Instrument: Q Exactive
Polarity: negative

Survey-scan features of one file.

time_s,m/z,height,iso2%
352,273.026,2.1e5,-
352,173.001,1.9e5,-
352,469.010,1.7e5,-
352,387.019,1.3e5,-
352,327.058,1.3e5,-
352,348.063,1.2e5,-
352,156.031,1.2e5,-
352,228.000,1.2e5,-
352,417.030,1.1e5,-
352,147.019,1.0e5,-
352,318.019,1.0e5,-
352,438.079,1.0e5,-
352,386.035,9.8e4,-
352,275.089,9.5e4,-
352,231.015,9.0e4,-
352,325.019,8.4e4,-
352,233.042,8.3e4,-
352,234.986,8.0e4,-
352,407.006,7.8e4,-
352,372.039,7.7e4,-
352,428.058,7.6e4,-
352,233.155,7.5e4,-
352,555.067,7.5e4,-
352,347.049,7.1e4,-
352,363.021,7.1e4,-
352,233.008,6.3e4,-
352,430.085,6.2e4,-
352,209.067,6.2e4,-
352,247.046,6.1e4,-
352,207.831,5.9e4,-
352,401.665,5.4e4,-
352,587.073,5.0e4,-
352,319.021,4.8e4,-
354,200.020,4.7e5,-
354,113.991,4.4e5,-
354,172.025,4.4e5,-
354,129.024,3.8e5,-
354,128.981,3.4e5,-
354,425.003,3.3e5,-
354,277.021,2.7e5,-
354,217.016,2.3e5,-
354,129.026,1.8e5,-
354,292.068,1.7e5,-
354,320.063,1.7e5,-
354,259.046,1.6e5,-
354,172.949,1.6e5,-
354,435.959,1.5e5,-
354,178.044,1.4e5,-
354,199.013,1.2e5,-
354,406.993,1.2e5,-
354,116.035,1.1e5,-
354,512.090,1.1e5,-
354,134.047,1.0e5,-
354,259.010,1.0e5,-
354,225.796,9.5e4,-
354,255.013,9.4e4,-
354,113.024,8.9e4,-
354,247.843,7.4e4,-
354,129.005,6.3e4,-
354,405.069,6.1e4,-
354,530.100,6.0e4,-
354,216.032,5.7e4,-
354,233.046,5.5e4,-
354,239.140,5.0e4,-
354,438.967,4.8e4,-
355,346.043,1.6e5,-
355,396.051,9.6e4,-
355,369.008,3.1e5,-
355,261.942,2.2e5,-
355,403.063,1.6e5,-
355,383.068,1.3e5,-
355,584.065,7.8e4,-
355,347.004,7.0e4,-
355,143.044,6.9e4,-
355,233.125,6.5e4,-
355,231.051,5.5e4,-
355,255.063,5.1e4,-
355,565.008,5.0e4,-
356,100.012,5.6e5,-
356,118.015,4.8e5,-
356,308.987,2.0e5,-
356,130.999,2.0e5,-
356,291.036,1.8e5,-
356,173.069,1.5e5,-
356,138.020,1.3e5,-
356,215.020,1.3e5,-
356,539.053,1.2e5,-
356,392.073,1.1e5,-
356,160.062,1.0e5,-
356,218.039,1.0e5,-
356,263.940,9.0e4,-
356,558.069,9.0e4,-
356,386.055,7.9e4,-
356,419.048,7.9e4,-
356,241.218,6.2e4,-
356,268.047,5.6e4,-
356,367.070,5.2e4,-
356,327.811,4.8e4,-
358,599.021,5.2e5,-
358,381.080,4.8e5,-
358,203.083,3.5e5,-
358,250.057,2.5e5,-
358,407.028,2.5e5,-
358,425.004,2.5e5,-
358,426.071,2.2e5,-
358,154.015,1.9e5,-
358,103.023,1.9e5,-
358,422.059,1.4e5,-
358,171.030,1.2e5,-
358,88.012,1.0e5,-
358,351.058,8.8e4,-
358,131.035,8.6e4,-
358,453.094,8.1e4,-
358,137.941,7.5e4,-
358,407.076,7.2e4,-
358,582.078,7.2e4,-
358,325.813,7.0e4,-
358,389.065,6.7e4,-
358,228.052,5.8e4,-
358,564.961,5.5e4,-
358,574.093,5.3e4,-
358,402.108,5.0e4,-
358,436.055,5.0e4,-
358,537.054,4.9e4,-
359,367.042,1.4e5,-
359,124.988,6.1e5,-
359,127.004,5.0e5,-
359,191.013,5.0e5,-
359,88.988,4.2e5,-
359,583.061,3.9e5,-
359,275.041,3.0e5,-
359,86.033,3.0e5,-
359,281.016,2.7e5,-
359,410.059,2.4e5,-
359,190.948,2.2e5,-
359,565.051,2.1e5,-
359,207.015,2.0e5,-
359,293.052,2.0e5,-
359,382.036,1.9e5,-
359,162.041,1.8e5,-
359,166.044,1.7e5,-
359,412.074,1.6e5,-
359,303.036,1.6e5,-
359,74.025,1.5e5,-
359,226.013,1.5e5,-
359,417.048,1.3e5,-
359,86.025,1.2e5,-
359,575.076,1.2e5,-
359,300.017,1.1e5,-
359,325.042,1.1e5,-
359,240.876,1.1e5,-
359,72.017,1.0e5,-
359,400.074,1.0e5,-
359,305.052,9.8e4,-
359,179.056,8.6e4,-
359,146.983,6.9e4,-
359,441.070,6.9e4,-
359,281.052,6.6e4,-
359,422.076,6.1e4,-
359,451.000,5.4e4,-
359,384.982,4.9e4,-
359,285.025,4.8e4,-
361,289.021,4.9e4,-
361,129.015,4.0e5,-
361,129.057,2.4e5,-
361,148.044,2.3e5,-
361,245.031,1.6e5,-
361,353.037,1.4e5,-
361,199.171,1.2e5,-
361,461.025,9.6e4,-
361,131.026,9.2e4,-
361,188.021,8.3e4,-
361,251.958,7.5e4,-
361,484.095,7.3e4,-
361,345.064,7.1e4,-
361,428.058,7.0e4,-
361,492.081,4.8e4,-
362,372.027,2.4e5,-
362,310.734,6.8e4,-
362,222.034,5.0e5,-
362,228.994,4.6e5,-
362,385.052,4.5e5,-
362,557.065,4.3e5,-
362,418.044,4.0e5,-
362,289.038,3.5e5,-
362,287.005,3.3e5,-
362,238.878,3.1e5,-
362,116.983,3.0e5,-
362,158.994,2.2e5,-
362,149.945,1.8e5,-
362,149.034,1.8e5,-
362,556.082,1.8e5,-
362,487.021,1.6e5,-
362,225.796,1.4e5,-
362,279.953,1.2e5,-
362,314.729,1.2e5,-
362,312.732,1.1e5,-
362,255.013,1.1e5,-
362,443.014,1.1e5,-
362,313.005,1.0e5,-
362,233.042,1.0e5,-
362,288.041,1.0e5,-
362,397.009,9.9e4,-
362,355.012,9.4e4,-
362,581.011,9.1e4,-
362,178.051,8.5e4,-
362,368.886,7.4e4,-
362,336.034,7.1e4,-
362,296.764,6.8e4,-
362,390.984,6.5e4,-
362,338.973,6.3e4,-
362,234.043,6.3e4,-
362,566.055,5.8e4,-
362,486.037,5.7e4,-
362,255.062,5.5e4,-
362,370.012,5.4e4,-
362,348.075,5.2e4,-
362,257.031,5.1e4,-
364,125.900,2.8e5,-
364,304.068,1.2e5,-
364,102.028,1.0e5,-
364,251.018,9.5e4,-
364,174.017,9.3e4,-
364,425.074,8.5e4,-
364,274.057,8.4e4,-
364,250.987,7.5e4,-
364,263.041,6.7e4,-
364,422.047,5.2e4,-
365,201.088,1.4e5,-
365,214.120,1.3e5,-
365,126.020,8.4e4,-
365,439.092,6.4e4,-
367,399.043,2.0e5,-
367,411.048,1.5e5,-
367,112.004,1.2e5,-
367,302.052,1.1e5,-
367,426.057,1.0e5,-
367,330.981,7.6e4,-
367,84.993,6.3e4,-
367,268.047,6.1e4,-
367,234.043,5.6e4,-
367,497.078,5.6e4,-
367,272.944,5.3e4,-
367,255.062,4.8e4,-
368,154.058,4.9e5,-
368,72.993,3.7e5,-
368,373.063,2.0e5,-
368,405.030,1.5e5,-
368,129.030,9.6e4,-
368,343.029,9.4e4,-
368,116.035,8.6e4,-
368,281.028,8.5e4,-
368,233.018,8.3e4,-
368,129.092,7.8e4,-
368,189.041,7.2e4,-
368,228.052,6.9e4,-
368,441.051,6.8e4,-
368,229.036,6.5e4,-
368,464.086,5.8e4,-
368,162.970,4.9e4,-
370,236.880,2.9e5,-
370,129.058,2.2e5,-
370,191.089,2.0e5,-
370,125.900,1.9e5,-
370,233.043,8.9e4,-
370,347.044,7.7e4,-
370,160.062,6.6e4,-
370,245.845,6.5e4,-
370,241.218,5.3e4,-
370,163.080,4.9e4,-
371,599.021,4.8e5,-
371,191.029,3.1e5,-
371,174.041,2.0e5,-
371,143.072,7.6e4,-
371,346.032,5.4e4,-
371,385.063,5.4e4,-
371,368.057,5.3e4,-
371,233.125,5.0e4,-
373,128.981,2.0e5,-
373,125.900,1.9e5,-
373,103.957,1.1e5,-
373,181.012,7.1e4,-
373,250.145,4.8e4,-
374,88.988,2.4e5,-
374,244.986,8.2e4,-
374,169.015,6.5e4,-
374,294.983,6.3e4,-
374,131.091,4.9e4,-
376,357.057,1.3e5,-
376,165.020,7.7e4,-
376,87.045,7.4e4,-
376,96.009,5.4e4,-
379,439.054,6.9e4,-
379,168.030,5.8e4,-
380,394.053,5.1e4,-
380,103.004,5.7e5,-
380,191.011,2.7e5,-
380,100.012,2.6e5,-
380,190.950,1.6e5,-
380,128.981,1.5e5,-
380,423.040,1.2e5,-
380,223.799,1.1e5,-
380,173.002,8.6e4,-
380,141.019,7.6e4,-
380,361.040,5.8e4,-
380,208.047,5.5e4,-
382,427.054,4.2e5,-
382,599.021,3.8e5,-
382,129.014,2.0e5,-
382,617.033,1.4e5,-
382,134.047,7.4e4,-
382,123.057,5.2e4,-
382,407.047,4.9e4,-
382,380.038,4.9e4,-
383,174.099,1.7e5,-
383,359.024,5.6e4,-
385,129.058,1.0e5,-
385,683.115,5.9e4,-
385,233.042,5.2e4,-
385,105.955,5.0e4,-
386,367.053,3.0e5,-
386,380.052,2.6e5,-
386,129.015,1.8e5,-
386,406.044,1.7e5,-
386,375.038,1.4e5,-
386,304.068,1.1e5,-
386,174.041,8.4e4,-
386,397.044,6.3e4,-
388,361.058,1.1e5,-
388,435.040,1.1e5,-
388,391.054,9.9e4,-
388,344.032,9.9e4,-
388,372.972,9.0e4,-
388,190.008,7.6e4,-
388,88.012,6.6e4,-
388,180.990,6.0e4,-
388,96.009,5.5e4,-
388,86.025,5.2e4,-
388,260.046,4.9e4,-
389,261.043,2.1e5,-
389,191.029,1.8e5,-
389,101.061,9.8e4,-
389,156.030,6.4e4,-
389,369.013,5.7e4,-
389,150.049,5.2e4,-
389,218.039,4.8e4,-
391,72.993,3.3e5,-
391,125.900,1.0e5,-
391,157.087,7.7e4,-
391,453.051,7.3e4,-
391,173.026,5.7e4,-
391,162.970,5.1e4,-
391,216.020,5.0e4,-
392,409.065,7.8e4,-
392,127.898,6.2e4,-
392,159.015,4.8e4,-
392,417.060,4.8e4,-
394,129.015,1.4e5,-
394,129.059,1.0e5,-
394,391.054,8.6e4,-
394,163.080,6.1e4,-
394,509.079,4.8e4,-
395,362.054,3.7e5,-
395,393.049,2.9e5,-
395,191.011,1.9e5,-
395,129.015,1.4e5,-
395,178.051,1.4e5,-
395,333.028,9.7e4,-
395,369.014,6.3e4,-
395,152.981,4.9e4,-
397,163.018,7.5e4,-
398,126.020,9.3e4,-
398,206.067,7.8e4,-
400,125.900,1.2e5,-
400,129.024,1.2e5,-
400,164.072,9.1e4,-
401,129.024,9.2e4,-
401,190.951,8.9e4,-
401,128.981,7.9e4,-
401,156.031,6.2e4,-
401,191.032,5.4e4,-
401,239.140,5.4e4,-
401,368.056,5.0e4,-
403,424.054,6.9e4,-
406,72.993,3.0e5,-
406,191.090,7.4e4,-
409,122.086,3.8e5,-
409,134.046,2.0e5,-
409,591.064,1.0e5,-
409,777.103,9.2e4,-
409,443.068,5.6e4,-
409,159.015,5.5e4,-
409,209.067,4.8e4,-
410,334.047,4.2e5,-
410,307.048,3.8e5,-
410,380.065,3.4e5,-
410,306.064,3.1e5,-
410,334.059,1.9e5,-
410,352.070,1.1e5,-
410,317.033,1.0e5,-
